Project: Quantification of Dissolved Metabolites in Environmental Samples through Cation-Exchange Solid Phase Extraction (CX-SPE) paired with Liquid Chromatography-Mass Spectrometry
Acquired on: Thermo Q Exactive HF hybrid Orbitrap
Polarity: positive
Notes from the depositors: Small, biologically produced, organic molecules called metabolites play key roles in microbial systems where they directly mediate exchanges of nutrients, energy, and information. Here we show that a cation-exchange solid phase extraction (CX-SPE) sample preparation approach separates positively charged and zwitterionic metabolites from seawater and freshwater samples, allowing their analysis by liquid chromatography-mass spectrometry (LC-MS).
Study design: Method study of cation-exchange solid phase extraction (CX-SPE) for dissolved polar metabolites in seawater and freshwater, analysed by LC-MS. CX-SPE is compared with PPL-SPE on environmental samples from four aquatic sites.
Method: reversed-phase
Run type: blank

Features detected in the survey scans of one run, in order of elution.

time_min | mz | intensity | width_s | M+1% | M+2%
0.80 | 114.965 | 8.5e4 | 8 | - | -
0.81 | 111.021 | 3.0e5 | 7 | - | -
0.81 | 130.050 | 2.1e5 | 4 | - | -
0.81 | 176.128 | 1.6e5 | 5 | - | -
0.81 | 437.008 | 1.6e5 | 4 | - | -
0.81 | 222.488 | 1.4e5 | 4 | - | -
0.81 | 129.979 | 1.4e5 | 9 | - | -
0.81 | 180.102 | 1.3e5 | 3 | - | -
0.81 | 406.975 | 1.3e5 | 3 | - | -
0.81 | 162.007 | 1.2e5 | 8 | - | -
0.81 | 413.035 | 1.0e5 | 2 | - | -
0.81 | 452.981 | 9.3e4 | 3 | - | -
0.82 | 176.001 | 5.7e5 | 2 | - | -
0.82 | 216.518 | 5.3e5 | 3 | 26 | -
0.82 | 705.104 | 5.0e5 | 2 | 22 | -
0.82 | 111.039 | 4.1e5 | 7 | - | -
0.82 | 166.086 | 3.0e5 | 3 | - | -
0.82 | 415.031 | 2.5e5 | 4 | - | -
0.82 | 224.504 | 1.8e5 | 4 | - | -
0.82 | 397.020 | 1.6e5 | 3 | - | -
0.82 | 245.018 | 1.0e5 | 2 | - | -
0.82 | 179.064 | 1.0e5 | 17 | - | -
0.82 | 443.026 | 9.4e4 | 3 | - | -
0.82 | 171.084 | 8.6e4 | 2 | - | -
0.82 | 743.051 | 8.3e4 | 2 | - | -
0.82 | 169.977 | 1.8e5 | 10 | - | -
0.82 | 159.055 | 1.2e5 | 13 | - | -
0.82 | 391.002 | 1.0e5 | 3 | - | -
0.82 | 372.029 | 9.3e4 | 2 | - | -
0.82 | 160.006 | 8.3e4 | 2 | - | -
0.83 | 270.170 | 5.0e5 | 4 | 12 | -
0.83 | 158.118 | 4.7e5 | 7 | 11 | -
0.83 | 122.547 | 1.6e5 | 6 | - | -
0.83 | 103.087 | 1.5e5 | 4 | - | -
0.83 | 114.972 | 1.4e5 | 16 | - | -
0.83 | 96.045 | 5.4e5 | 3 | - | -
0.83 | 102.536 | 2.4e5 | 6 | - | -
0.83 | 137.988 | 8.5e4 | 8 | - | -
0.84 | 176.972 | 2.8e5 | 7 | - | -
0.84 | 184.986 | 1.2e5 | 36 | - | -
0.84 | 174.953 | 1.1e5 | 8 | - | -
0.84 | 109.023 | 1.1e5 | 7 | - | -
0.84 | 174.149 | 8.7e4 | 6 | - | -
0.84 | 148.977 | 3.0e5 | 12 | - | -
0.84 | 202.017 | 2.6e5 | 2 | - | -
0.84 | 200.972 | 1.6e5 | 17 | - | -
0.84 | 322.017 | 1.0e5 | 2 | - | -
0.84 | 363.044 | 9.8e4 | 1 | - | -
0.85 | 218.175 | 4.2e5 | 4 | 15 | -
0.85 | 284.149 | 1.8e5 | 5 | - | -
0.85 | 128.951 | 4.3e5 | 7 | - | -
0.85 | 168.016 | 1.7e5 | 8 | - | -
0.85 | 141.051 | 9.4e4 | 10 | - | -
0.85 | 180.990 | 9.3e4 | 5 | - | -
0.85 | 354.033 | 8.3e4 | 4 | - | -
0.86 | 123.055 | 1.2e5 | 7 | - | -
0.86 | 236.985 | 8.4e4 | 5 | - | -
0.86 | 129.052 | 4.3e5 | 6 | - | -
0.86 | 218.975 | 2.6e5 | 9 | - | -
0.86 | 339.069 | 2.1e5 | 8 | - | -
0.86 | 191.023 | 1.4e5 | 6 | - | -
0.86 | 184.170 | 8.6e4 | 12 | - | -
0.86 | 97.515 | 8.4e4 | 8 | - | -
0.86 | 177.958 | 8.4e4 | 8 | - | -
0.87 | 111.056 | 3.6e5 | 4 | - | -
0.87 | 186.956 | 3.4e5 | 6 | - | -
0.87 | 124.097 | 2.3e5 | 6 | - | -
0.87 | 107.071 | 2.1e5 | 7 | - | -
0.87 | 99.081 | 1.4e5 | 5 | - | -
0.87 | 149.940 | 1.1e5 | 8 | - | -
0.87 | 203.001 | 1.0e5 | 6 | - | -
0.87 | 260.001 | 9.9e4 | 8 | - | -
0.87 | 255.944 | 8.2e4 | 7 | - | -
0.87 | 235.100 | 4.5e5 | 3 | - | -
0.87 | 195.959 | 1.4e5 | 8 | - | -
0.87 | 213.924 | 1.4e5 | 2 | - | -
0.87 | 273.127 | 1.4e5 | 6 | - | -
0.87 | 184.540 | 1.3e5 | 8 | - | -
0.88 | 214.253 | 1.0e5 | 2 | - | -
0.88 | 447.347 | 9.2e4 | 5 | - | -
0.89 | 219.047 | 4.4e5 | 159 | - | -
0.89 | 96.053 | 3.8e5 | 123 | - | -
0.89 | 295.006 | 2.5e5 | 2 | - | -
0.89 | 271.990 | 1.6e5 | 1 | - | -
0.89 | 255.043 | 1.2e5 | 2 | - | -
0.89 | 310.978 | 1.2e5 | 2 | - | -
0.89 | 186.022 | 9.7e4 | 2 | - | -
0.89 | 226.053 | 9.3e4 | 12 | - | -
0.89 | 316.053 | 8.7e4 | 5 | - | -
0.89 | 180.087 | 2.1e5 | 4 | - | -
0.89 | 120.981 | 1.9e5 | 3 | - | -
0.89 | 90.948 | 1.9e5 | 6 | - | -
0.89 | 244.064 | 1.5e5 | 2 | - | -
0.89 | 246.116 | 1.3e5 | 2 | - | -
0.89 | 97.008 | 1.3e5 | 4 | - | -
0.89 | 159.011 | 1.2e5 | 15 | - | -
0.89 | 169.032 | 1.0e5 | 2 | - | -
0.89 | 156.040 | 8.7e4 | 4 | - | -
0.90 | 134.118 | 5.6e5 | 2 | - | -
0.90 | 184.533 | 4.2e5 | 1 | - | -
0.90 | 173.025 | 3.9e5 | 1 | - | -
0.90 | 143.118 | 3.6e5 | 6 | - | -
0.90 | 127.087 | 3.5e5 | 2 | - | -
0.90 | 125.071 | 3.4e5 | 3 | - | -
0.90 | 97.040 | 3.2e5 | 2 | - | -
0.90 | 157.097 | 3.2e5 | 3 | - | -
0.90 | 321.022 | 3.1e5 | 1 | - | -
0.90 | 175.528 | 3.0e5 | 1 | - | -
0.90 | 97.084 | 2.5e5 | 2 | - | -
0.90 | 181.134 | 1.5e5 | 2 | - | -
0.90 | 220.100 | 9.0e4 | 1 | - | -
0.90 | 469.996 | 5.5e5 | 1 | - | -
0.90 | 217.089 | 5.2e5 | 105 | - | -
0.90 | 125.079 | 5.1e5 | 2 | - | -
0.90 | 274.038 | 4.9e5 | 2 | - | -
0.90 | 180.066 | 3.8e5 | 2 | - | -
0.90 | 203.074 | 3.7e5 | 1 | - | -
0.90 | 127.050 | 2.9e5 | 2 | - | -
0.90 | 197.031 | 2.8e5 | 1 | - | -
0.90 | 286.165 | 2.6e5 | 3 | - | -
0.90 | 263.095 | 2.4e5 | 2 | - | -
0.90 | 104.071 | 2.2e5 | 2 | - | -
0.90 | 99.056 | 2.2e5 | 2 | - | -
0.90 | 300.181 | 2.1e5 | 2 | - | -
0.90 | 199.108 | 2.1e5 | 2 | - | -
0.90 | 108.081 | 1.6e5 | 5 | - | -
0.90 | 187.108 | 1.5e5 | 3 | - | -
0.90 | 212.092 | 1.4e5 | 2 | - | -
0.90 | 128.046 | 1.4e5 | 2 | - | -
0.90 | 109.065 | 1.3e5 | 2 | - | -
0.90 | 256.027 | 1.3e5 | 1 | - | -
0.91 | 172.097 | 5.7e5 | 2 | - | -
0.91 | 229.089 | 5.2e5 | 3 | - | -
0.91 | 101.108 | 4.5e5 | 2 | - | -
0.91 | 102.128 | 3.8e5 | 2 | - | -
0.91 | 164.071 | 3.8e5 | 2 | - | -
0.91 | 158.092 | 3.8e5 | 2 | - | -
0.91 | 112.076 | 3.8e5 | 2 | - | -
0.91 | 158.081 | 3.3e5 | 4 | - | -
0.91 | 138.091 | 3.3e5 | 2 | - | -
0.91 | 170.081 | 3.2e5 | 2 | - | -
0.91 | 130.050 | 3.1e5 | 2 | - | -
0.91 | 156.102 | 2.9e5 | 3 | - | -
0.91 | 126.055 | 2.8e5 | 2 | - | -
0.91 | 159.113 | 2.6e5 | 2 | - | -
0.91 | 176.092 | 2.4e5 | 2 | - | -
0.91 | 187.006 | 2.3e5 | 2 | - | -
0.91 | 233.059 | 2.2e5 | 1 | - | -
0.91 | 167.082 | 2.1e5 | 3 | - | -
0.91 | 367.071 | 2.0e5 | 1 | - | -
0.91 | 157.134 | 1.9e5 | 3 | - | -
0.91 | 137.071 | 1.9e5 | 2 | - | -
0.91 | 162.076 | 1.8e5 | 2 | - | -
0.91 | 274.111 | 1.6e5 | 2 | - | -
0.91 | 210.076 | 1.5e5 | 2 | - | -
0.91 | 223.108 | 1.5e5 | 2 | - | -
0.91 | 215.074 | 1.2e5 | 2 | - | -
0.91 | 229.119 | 1.2e5 | 3 | - | -
0.91 | 185.063 | 1.2e5 | 2 | - | -
0.91 | 204.123 | 1.1e5 | 4 | - | -
0.91 | 235.108 | 1.1e5 | 3 | - | -
0.91 | 181.061 | 1.1e5 | 2 | - | -
0.91 | 109.076 | 1.1e5 | 2 | - | -
0.91 | 175.050 | 1.1e5 | 3 | - | -
0.91 | 211.108 | 1.0e5 | 2 | - | -
0.91 | 182.045 | 1.0e5 | 1 | - | -
0.91 | 314.973 | 1.0e5 | 2 | - | -
0.91 | 222.984 | 9.7e4 | 2 | - | -
0.91 | 188.103 | 8.5e4 | 3 | - | -
0.91 | 243.134 | 8.1e4 | 2 | - | -
0.92 | 156.138 | 5.6e5 | 2 | - | -
0.92 | 420.053 | 5.4e5 | 1 | - | -
0.92 | 232.064 | 5.4e5 | 1 | - | -
0.92 | 160.097 | 4.7e5 | 4 | - | -
0.92 | 299.001 | 4.7e5 | 2 | - | -
0.92 | 219.105 | 4.5e5 | 2 | - | -
0.92 | 252.123 | 4.0e5 | 3 | - | -
0.92 | 458.984 | 4.0e5 | 2 | - | -
0.92 | 497.973 | 3.9e5 | 1 | - | -
0.92 | 172.133 | 3.9e5 | 3 | - | -
0.92 | 317.012 | 3.4e5 | 2 | - | -
0.92 | 178.086 | 3.4e5 | 3 | - | -
0.92 | 380.026 | 3.3e5 | 2 | - | -
0.92 | 184.990 | 3.2e5 | 2 | - | -
0.92 | 326.996 | 2.5e5 | 2 | - | -
0.92 | 198.113 | 2.5e5 | 4 | - | -
0.92 | 186.113 | 2.5e5 | 3 | - | -
0.92 | 168.066 | 2.4e5 | 4 | - | -
0.92 | 258.043 | 2.2e5 | 2 | - | -
0.92 | 300.144 | 2.2e5 | 3 | - | -
0.92 | 440.974 | 2.2e5 | 1 | - | -
0.92 | 110.526 | 2.1e5 | 2 | - | -
0.92 | 244.154 | 2.0e5 | 3 | - | -
0.92 | 232.027 | 2.0e5 | 2 | - | -
0.92 | 368.023 | 1.9e5 | 3 | - | -
0.92 | 141.102 | 1.9e5 | 2 | - | -
0.92 | 446.991 | 1.8e5 | 1 | - | -
0.92 | 213.124 | 1.7e5 | 3 | - | -
0.92 | 200.103 | 1.7e5 | 2 | - | -
0.92 | 368.033 | 1.6e5 | 2 | - | -
